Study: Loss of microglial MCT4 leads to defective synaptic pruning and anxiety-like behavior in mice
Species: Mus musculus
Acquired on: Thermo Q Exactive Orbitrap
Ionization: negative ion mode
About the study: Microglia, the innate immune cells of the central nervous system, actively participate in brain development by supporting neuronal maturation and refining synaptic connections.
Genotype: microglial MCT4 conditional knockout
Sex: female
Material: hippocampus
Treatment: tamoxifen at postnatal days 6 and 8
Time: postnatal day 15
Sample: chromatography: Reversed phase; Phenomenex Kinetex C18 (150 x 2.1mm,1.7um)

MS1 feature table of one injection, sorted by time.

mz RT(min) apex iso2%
228.100 2.96 6.0e3 -
227.092 2.96 5.7e3 -
69.008 2.97 7.0e4 -
97.003 2.97 5.3e4 -
95.024 2.97 4.6e4 -
102.008 2.97 4.3e4 -
68.013 2.97 4.2e4 -
103.016 2.97 4.1e4 -
89.013 2.97 4.0e4 -
109.003 2.97 2.7e4 -
108.055 2.97 1.9e4 -
105.008 2.97 9.1e3 -
100.003 2.97 7.9e3 -
105.019 2.97 7.1e3 -
77.013 2.97 6.8e3 -
451.292 2.97 5.5e3 -
110.034 2.97 4.1e4 -
264.100 2.97 6.7e3 -
131.060 2.97 5.7e3 -
165.040 2.98 1.4e4 -
152.045 2.98 7.3e3 -
94.003 2.99 5.5e4 -
133.014 2.99 4.7e4 -
80.000 2.99 4.5e4 -
107.011 2.99 3.7e4 -
144.019 2.99 3.7e4 -
133.998 2.99 2.2e4 -
171.030 2.99 2.2e4 -
157.014 2.99 2.1e4 -
79.016 2.99 1.5e4 -
175.025 2.99 1.5e4 -
194.046 2.99 8.8e3 -
202.036 2.99 8.5e3 -
174.030 2.99 8.4e3 -
197.046 2.99 7.9e3 -
204.052 2.99 7.6e3 -
155.022 2.99 7.5e3 -
117.027 2.99 6.9e3 -
172.070 2.99 6.0e3 -
239.068 2.99 5.9e3 -
173.065 2.99 5.1e3 -
307.264 3.00 8.6e4 -
142.015 3.00 3.5e4 -
221.057 3.00 1.1e4 -
238.084 3.00 7.8e3 -
241.084 3.00 7.4e3 -
210.041 3.00 7.3e3 -
115.002 3.00 6.6e3 -
236.069 3.00 6.5e3 -
215.068 3.00 5.7e3 -
417.322 3.01 1.3e4 -
201.052 3.02 5.9e3 -
267.144 3.02 5.7e3 -
156.000 3.03 5.4e3 -
390.291 3.03 7.1e3 -
701.594 3.04 7.9e4 -
121.028 3.04 5.3e4 -
588.341 3.04 1.9e4 -
266.151 3.04 1.5e4 -
125.899 3.04 1.1e4 -
390.285 3.04 9.1e3 -
485.271 3.04 8.6e3 -
818.591 3.04 7.5e3 -
273.134 3.04 7.4e3 -
612.385 3.04 6.7e3 -
73.028 3.04 6.6e3 -
794.545 3.04 6.4e3 -
886.551 3.04 6.1e3 -
311.168 3.05 1.0e5 -
118.925 3.05 8.7e4 -
135.970 3.05 3.2e4 -
212.978 3.05 1.3e4 -
243.100 3.05 8.2e3 -
137.890 3.05 7.5e3 -
237.098 3.05 7.2e3 -
172.957 3.05 7.1e3 -
227.092 3.05 6.2e3 -
174.066 3.05 6.0e3 -
85.028 3.05 5.7e3 -
278.116 3.05 5.6e3 -
539.325 3.05 5.1e3 -
269.248 3.06 9.9e4 -
117.019 3.06 6.0e4 -
160.062 3.06 2.3e4 -
144.030 3.06 1.5e4 -
599.544 3.06 8.6e3 -
160.070 3.06 7.1e3 -
279.233 3.06 6.5e3 -
195.067 3.06 6.4e3 -
116.932 3.06 1.3e4 -
187.025 3.06 8.3e3 -
207.042 3.06 7.9e3 -
208.062 3.06 6.8e3 -
108.032 3.06 6.0e3 -
309.174 3.06 5.7e3 -
368.265 3.07 7.6e4 -
74.023 3.07 7.2e3 -
240.076 3.07 7.0e3 -
453.271 3.07 6.1e3 -
239.092 3.07 5.8e3 -
135.038 3.08 6.2e3 -
110.974 3.08 5.3e3 -
552.273 3.09 3.7e4 -
593.372 3.09 3.5e4 -
393.312 3.09 6.5e3 -
331.140 3.09 6.4e3 -
389.350 3.09 6.4e3 -
844.606 3.09 6.2e3 -
222.120 3.09 6.2e3 -
242.985 3.09 6.2e3 -
110.043 3.09 5.9e3 -
248.581 3.09 5.3e3 -
199.097 3.10 8.4e3 -
100.932 3.10 5.1e3 -
417.322 3.12 9.8e4 -
393.277 3.12 5.9e4 -
403.306 3.12 2.5e4 -
395.274 3.12 1.8e4 -
333.280 3.12 1.1e4 -
125.899 3.14 1.1e4 -
100.003 3.14 9.2e3 -
92.032 3.14 7.5e3 -
117.044 3.14 7.1e3 -
137.890 3.14 6.9e3 -
136.990 3.14 5.9e3 -
139.014 3.14 5.4e3 -
103.002 3.14 5.3e3 -
122.974 3.14 5.2e3 -
315.145 3.14 5.2e3 -
121.028 3.15 5.1e4 -
587.339 3.15 4.1e4 -
297.153 3.15 4.0e4 -
419.151 3.15 1.4e4 -
129.018 3.15 1.1e4 -
255.087 3.15 9.8e3 -
138.018 3.15 9.8e3 -
116.933 3.15 9.1e3 -
241.072 3.15 8.5e3 -
132.953 3.15 7.7e3 -
125.059 3.15 6.3e3 -
307.194 3.15 6.0e3 -
407.265 3.15 4.6e3 -
395.293 3.15 3.8e3 -
213.149 3.16 4.4e3 -
121.028 3.18 5.4e4 -
702.596 3.18 4.8e4 -
248.080 3.18 2.2e4 -
340.203 3.18 1.3e4 -
451.324 3.18 1.2e4 -
369.257 3.18 1.1e4 -
536.407 3.18 1.0e4 -
241.108 3.18 8.9e3 -
369.268 3.18 8.7e3 -
276.029 3.18 8.6e3 -
701.538 3.18 8.0e3 -
313.165 3.18 7.8e3 -
794.545 3.18 7.0e3 -
367.215 3.18 5.9e3 -
480.309 3.18 5.9e3 -
289.129 3.18 5.5e3 -
580.359 3.18 5.2e3 -
157.086 3.18 5.1e3 -
309.174 3.18 5.0e3 -
83.049 3.18 4.8e3 -
173.065 3.20 6.0e3 -
106.046 3.21 6.4e3 -
94.003 3.22 6.5e4 -
80.000 3.22 6.0e4 -
103.016 3.22 4.5e4 -
362.286 3.22 9.9e3 -
203.056 3.22 9.0e3 -
85.028 3.22 5.6e3 -
239.092 3.23 4.9e3 -
158.046 3.25 8.8e4 -
144.055 3.25 6.5e4 -
142.040 3.25 6.4e4 -
158.035 3.25 4.9e4 -
123.055 3.25 4.7e4 -
161.082 3.25 4.4e4 -
198.041 3.25 4.2e4 -
156.055 3.25 3.3e4 -
183.067 3.25 3.2e4 -
223.073 3.25 3.1e4 -
212.093 3.25 3.0e4 -
129.032 3.25 2.8e4 -
183.030 3.25 2.7e4 -
131.043 3.25 2.6e4 -
162.066 3.25 2.4e4 -
154.027 3.25 2.3e4 -
158.010 3.25 2.3e4 -
169.038 3.25 2.3e4 -
119.060 3.25 2.0e4 -
214.073 3.25 2.0e4 -
158.054 3.25 1.7e4 -
266.116 3.25 1.7e4 -
238.084 3.25 1.6e4 -
199.061 3.25 1.5e4 -
210.041 3.25 1.5e4 -
133.027 3.25 1.4e4 -
197.082 3.25 1.3e4 -
